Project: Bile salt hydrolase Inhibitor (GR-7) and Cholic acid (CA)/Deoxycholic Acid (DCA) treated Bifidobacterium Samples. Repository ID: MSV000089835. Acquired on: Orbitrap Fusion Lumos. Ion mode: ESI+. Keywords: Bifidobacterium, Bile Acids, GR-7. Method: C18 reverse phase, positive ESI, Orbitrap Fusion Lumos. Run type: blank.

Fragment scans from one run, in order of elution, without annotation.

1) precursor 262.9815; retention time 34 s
83.0187 4
104.8829 4
104.9922 100
180.9786 4

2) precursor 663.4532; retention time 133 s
139.8541 35
182.9073 34
189.8652 39
213.9469 40
273.0954 38
327.0784 49
458.9579 32
495.2663 100
551.3293 56
571.7371 43
583.1273 42
614.5770 41
663.4555 43

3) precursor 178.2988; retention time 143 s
59.9302 30
61.0106 22
69.9355 14
75.0262 100
80.0074 13
100.0952 10
117.0568 12
118.9672 50
128.0886 13
132.0806 66
135.9701 18
154.9649 13

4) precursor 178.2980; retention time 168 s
59.9302 38
61.0106 12
70.0349 11
75.0262 100
93.9588 13
117.0571 13
118.9672 70
132.0807 61
153.9805 23
154.9646 15
172.9751 33

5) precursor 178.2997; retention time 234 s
59.9302 46
75.0262 100
91.0542 49
113.0853 31
118.9673 64
123.0544 26
132.0806 45
153.8691 29

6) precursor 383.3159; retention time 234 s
71.0195 31
81.0697 100
95.0853 55
97.1006 28
125.8466 29
125.8758 33
125.9425 41
181.9256 31
187.9598 35

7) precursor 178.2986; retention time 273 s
75.0261 100
118.9672 65
119.0738 40
132.0806 88

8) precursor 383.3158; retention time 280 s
81.0699 100
289.9003 46
352.0760 41
377.7732 47

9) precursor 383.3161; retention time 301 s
81.0698 100
89.9672 32
92.9472 29
95.0852 33
163.8183 29
192.7988 33
206.1576 29
285.0069 31
332.8256 34

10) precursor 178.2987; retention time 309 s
57.9115 35
75.0263 100
92.9345 42
108.8741 39
118.9673 86
125.0861 46
132.0808 64
146.9148 40

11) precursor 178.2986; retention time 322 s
75.0261 100
88.0020 54
119.0492 89
132.0809 57

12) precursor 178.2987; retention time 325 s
58.9581 47
75.0262 100
132.0810 63

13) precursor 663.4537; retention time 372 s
97.9881 31
402.8780 36
445.7210 31
495.2650 100
607.3914 66
617.4025 34
663.4489 55

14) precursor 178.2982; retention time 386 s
64.0203 87
134.0483 100
175.2054 87

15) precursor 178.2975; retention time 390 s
55.0208 100
75.0263 92
106.0943 98

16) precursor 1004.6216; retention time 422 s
120.1183 19
133.0858 86
166.1960 23
177.1118 71
194.0415 23
335.7007 23
361.9360 28
439.9291 33
560.1397 32
706.0966 26
987.5911 63
1004.6209 100

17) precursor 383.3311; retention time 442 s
81.0699 12
163.1298 5
308.9110 6
312.7859 7
383.3310 100

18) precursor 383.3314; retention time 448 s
81.0699 17
85.8685 6
137.0374 6
139.0667 6
142.0444 7
383.3314 100

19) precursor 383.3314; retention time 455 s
81.0698 10
229.9828 5
328.8960 5
383.3306 100

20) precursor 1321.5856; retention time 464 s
120.0806 95
129.1021 99
1001.1582 55
1142.7795 61
1312.7059 72
1313.0095 76
1315.0886 70
1316.5619 53
1317.4404 77
1317.7537 62
1317.9835 61
1318.5688 82
1319.1248 53
1319.4451 100

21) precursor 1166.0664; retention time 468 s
138.0422 5
148.0749 23
148.0823 100
168.0846 5
183.2252 6
204.0748 6
519.7171 7
538.7436 8
568.4020 8
1075.2710 7

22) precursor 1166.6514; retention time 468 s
110.0710 8
122.1138 6
148.0769 100
148.0844 68
157.8538 9
167.9968 8
244.8483 10
257.1764 9
285.8737 9
365.0139 9
449.7065 9
578.2963 10
825.1760 10

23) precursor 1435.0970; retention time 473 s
129.1022 45
1000.4847 36
1347.3931 29
1425.1703 34
1428.8993 45
1429.5347 45
1429.7065 39
1429.8921 29
1432.2303 32
1432.4211 83
1432.7944 57
1433.0208 35
1433.3167 100
1433.5360 74

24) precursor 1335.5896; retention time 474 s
120.0807 100
129.1020 99
994.8232 42
1000.8245 46
1314.0808 62
1315.9996 48
1323.7307 42
1324.0845 51
1328.9219 42
1330.4220 41
1331.3096 43
1332.0850 65
1333.2482 97
1333.8494 66

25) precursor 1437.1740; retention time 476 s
129.1020 81
422.1326 55
827.3712 62
941.2120 55
1278.0311 66
1306.2366 57
1310.3031 57
1416.0172 82
1417.3165 83
1431.8474 62
1432.4843 100
1434.6196 88
1434.8732 63
1435.5459 94

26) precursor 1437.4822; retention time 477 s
129.1022 39
1416.0685 28
1417.4110 34
1417.6327 49
1426.9789 30
1427.4624 27
1427.9493 25
1433.5527 25
1434.3224 27
1434.6656 46
1434.9280 41
1435.2531 44
1435.8739 100
1437.4706 49

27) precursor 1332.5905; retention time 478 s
120.0808 87
129.1022 100
746.5905 59
798.4246 58
907.5878 56
1291.4805 70
1309.7815 72
1314.2333 82
1326.3799 65
1326.8607 75
1327.4747 75
1328.5767 66
1329.8739 68
1330.0349 79

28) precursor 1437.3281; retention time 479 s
300.7746 74
381.2942 66
491.8572 65
595.3601 71
895.9540 77
1017.5305 84
1305.6743 78
1410.6005 75
1422.2367 100
1430.2583 82
1430.7142 90
1433.4098 99
1435.4939 75
1435.7832 93

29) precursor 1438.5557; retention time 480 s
129.1024 76
215.1390 49
240.1343 51
567.6805 45
760.3953 48
931.6807 48
1001.1614 61
1427.2344 72
1431.1642 62
1434.4497 68
1434.6428 62
1435.9403 100
1436.1692 87
1436.9225 90

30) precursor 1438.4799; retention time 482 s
911.9697 51
1001.1542 62
1172.1423 67
1416.1581 64
1418.6262 48
1427.3329 59
1429.0790 58
1431.0305 63
1433.7971 64
1434.6996 58
1435.0947 100
1435.4005 61
1435.8195 51
1436.0464 67

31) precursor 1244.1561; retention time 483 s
120.0808 68
129.1021 64
826.8010 62
1140.4976 80
1222.2748 66
1226.0966 81
1237.0065 64
1237.9529 100
1239.2201 66
1239.8153 96
1241.6815 79
1241.9532 88
1242.5592 63
1244.1560 77

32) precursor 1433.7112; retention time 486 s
129.0522 51
129.9080 48
166.2155 60
208.2373 57
211.1056 65
222.0025 58
254.1103 80
488.1494 81
575.6008 86
923.5865 75
1007.6077 100
1029.8782 76

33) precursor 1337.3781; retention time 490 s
120.0808 63
129.1023 100
136.0756 41
1317.7267 48
1322.8795 53
1325.5685 47
1327.3636 41
1328.0697 51
1330.2556 61
1330.6594 62
1330.8099 60
1331.5774 68
1332.8834 43
1334.3983 42

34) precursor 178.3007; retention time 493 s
67.4841 4
84.2844 5
89.9654 5
97.5998 5
113.2995 5
176.3002 5
178.2988 100

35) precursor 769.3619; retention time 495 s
114.9252 1
126.9257 2
177.9155 2
190.8221 2
259.9118 2
329.9496 2
425.0168 3
463.2697 2
600.2837 2
708.7834 3
769.3626 100

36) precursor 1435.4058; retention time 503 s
371.2060 39
895.9517 45
1401.4146 47
1411.2312 36
1416.0984 48
1430.0122 53
1431.0471 79
1431.2539 37
1431.4182 37
1431.6127 39
1432.2509 53
1432.4915 96
1432.7190 100
1433.7682 92

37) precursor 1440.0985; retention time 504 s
129.1021 45
285.0016 33
593.2707 34
675.2596 31
786.3152 37
1414.7032 46
1422.8677 42
1428.4658 60
1429.9360 38
1430.8718 41
1435.8541 60
1437.6296 99
1438.2955 83
1440.0906 100

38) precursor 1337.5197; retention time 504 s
129.1023 19
147.9985 18
187.1558 18
197.8079 20
278.9926 22
368.6532 19
516.6149 22
894.6333 24
983.9524 31
1326.8646 31
1333.0747 47
1334.0187 31
1334.8062 39
1336.0162 100

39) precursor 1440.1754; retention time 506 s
129.1022 56
342.8033 34
514.0631 35
648.8149 37
701.9877 37
848.8378 35
1420.3824 47
1427.3840 43
1428.6589 44
1437.0316 51
1437.3729 45
1437.5626 57
1438.3989 70
1438.5952 100

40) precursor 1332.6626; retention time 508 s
120.0809 27
246.0806 22
327.3676 23
541.7137 27
755.1198 22
1314.3820 26
1322.0883 31
1322.5991 34
1323.8002 46
1324.9399 24
1328.2522 43
1330.1615 44
1330.9465 23
1332.6757 100

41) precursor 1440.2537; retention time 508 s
129.1021 99
203.1933 34
213.9035 39
273.9296 37
363.1040 38
500.4117 48
1403.9093 52
1420.4110 51
1434.2408 73
1435.2413 51
1437.4761 86
1438.4803 100
1438.6252 98

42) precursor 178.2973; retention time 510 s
55.1187 5
61.8476 5
64.5972 5
86.1089 5
87.1910 5
89.7900 5
169.9957 5
178.2986 100

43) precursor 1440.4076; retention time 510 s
129.1021 50
553.9156 35
929.2296 29
1054.3500 36
1141.0171 31
1420.1617 39
1425.7183 30
1430.1686 32
1432.8711 33
1434.5629 31
1437.3898 71
1437.8323 53
1438.6234 96
1438.8218 100

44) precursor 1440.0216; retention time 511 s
129.1023 45
187.2247 24
394.4803 29
822.2831 32
896.4611 32
1398.6201 51
1421.0449 53
1426.6421 37
1428.6212 42
1433.0908 46
1434.0065 53
1436.8567 57
1437.3302 58
1438.4056 100

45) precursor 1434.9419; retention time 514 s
129.1019 30
277.1406 32
287.1255 26
311.8895 26
383.1795 31
479.8136 30
592.7902 28
798.5099 35
944.5612 34
1426.8732 44
1431.3281 44
1431.8619 47
1432.1691 100

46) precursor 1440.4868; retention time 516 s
311.8217 37
334.1238 40
701.3103 37
785.3156 46
907.7614 39
1108.2606 38
1110.8229 41
1425.3625 39
1430.7159 43
1432.8292 48
1435.3126 62
1436.9814 54
1437.6427 63
1438.1571 100

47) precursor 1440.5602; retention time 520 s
259.1985 34
333.3000 41
458.9680 37
715.8779 38
900.9732 37
1397.1729 58
1402.9800 49
1433.5874 44
1434.6184 73
1436.6401 91
1437.3994 47
1437.5868 85
1438.0149 53
1438.8407 100

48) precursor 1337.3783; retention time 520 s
120.0809 42
256.1346 29
258.7549 32
412.1541 35
492.8885 34
750.3909 47
1063.2972 35
1319.3724 38
1327.3708 42
1327.8826 43
1332.9447 40
1334.8025 98
1335.3835 51
1335.7963 100

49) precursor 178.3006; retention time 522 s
56.4837 6
67.9929 5
136.7262 6
139.4865 5
151.4522 6
161.5916 6
178.3020 100

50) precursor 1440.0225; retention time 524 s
129.1024 59
134.8768 43
183.9412 58
1303.9785 77
1367.2938 75
1397.8667 84
1417.5405 100
1436.0177 100
1436.6412 91
1437.6309 78
1438.2599 77

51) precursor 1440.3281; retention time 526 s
273.0559 44
345.2722 44
475.4588 52
975.7335 53
1207.0938 60
1428.7408 51
1429.2432 100
1432.2332 68
1434.7269 82
1436.0983 53
1436.8738 84
1437.3645 71
1438.6250 58
1438.7865 71

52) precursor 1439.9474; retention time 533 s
166.9290 54
559.2615 61
619.4233 58
915.7288 65
1001.4850 81
1032.0131 64
1160.1960 77
1241.8523 77
1418.6327 77
1434.0851 99
1435.3033 69
1435.5566 98
1437.3870 100
1438.2871 80

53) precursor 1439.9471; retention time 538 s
129.1023 51
158.8087 35
208.8108 40
347.4248 45
604.2766 44
1041.6508 45
1107.9886 48
1144.7982 72
1417.4246 63
1431.2810 75
1435.1605 51
1435.3854 100
1436.7861 94
1438.4392 63

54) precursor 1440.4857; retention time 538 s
251.8468 33
640.7619 36
844.9755 41
879.5738 37
1036.4943 37
1118.1744 41
1287.7062 37
1418.2092 44
1428.6421 45
1431.2571 51
1436.6309 47
1436.9495 52
1438.1646 100
1438.7040 62

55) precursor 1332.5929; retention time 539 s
354.3951 44
511.3669 45
582.6053 47
632.3333 45
865.1644 43
1318.9481 48
1322.3759 50
1325.1388 76
1325.8402 49
1326.0815 100
1326.5775 51
1328.0956 57
1328.3837 70
1328.5790 64

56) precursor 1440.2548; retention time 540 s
129.1023 55
135.0352 42
204.9162 46
361.9200 64
587.4456 55
659.7579 56
1216.4039 71
1254.4878 60
1333.1459 100
1426.0995 69
1437.1224 91

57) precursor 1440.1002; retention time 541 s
129.1023 30
276.9724 29
440.9791 28
476.6566 37
700.4650 38
832.3961 31
837.7997 29
1249.0459 43
1304.6405 35
1317.7585 41
1437.0634 42
1437.4987 51
1438.2445 100
1438.5504 52

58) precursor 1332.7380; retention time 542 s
129.1023 63
229.7744 56
268.2023 52
465.8065 59
474.2247 56
568.7496 60
1091.1449 68
1099.8160 70
1295.8466 80
1323.0223 51
1328.6003 100
1328.7576 99
1329.7284 64
1331.1010 72

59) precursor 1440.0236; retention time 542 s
129.1020 41
178.2288 47
444.8728 40
684.4119 42
797.1622 49
1386.8562 87
1410.1348 60
1424.8091 65
1430.8389 100
1431.0356 76
1435.5580 53
1435.9459 66
1438.0979 64
1438.4757 90

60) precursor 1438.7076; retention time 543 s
409.4933 46
437.2983 47
479.7032 49
609.4893 46
747.8659 49
782.4163 54
1272.5198 84
1336.0422 60
1394.5184 65
1424.2451 63
1434.7845 73
1436.0183 89
1436.7830 67
1437.0968 100
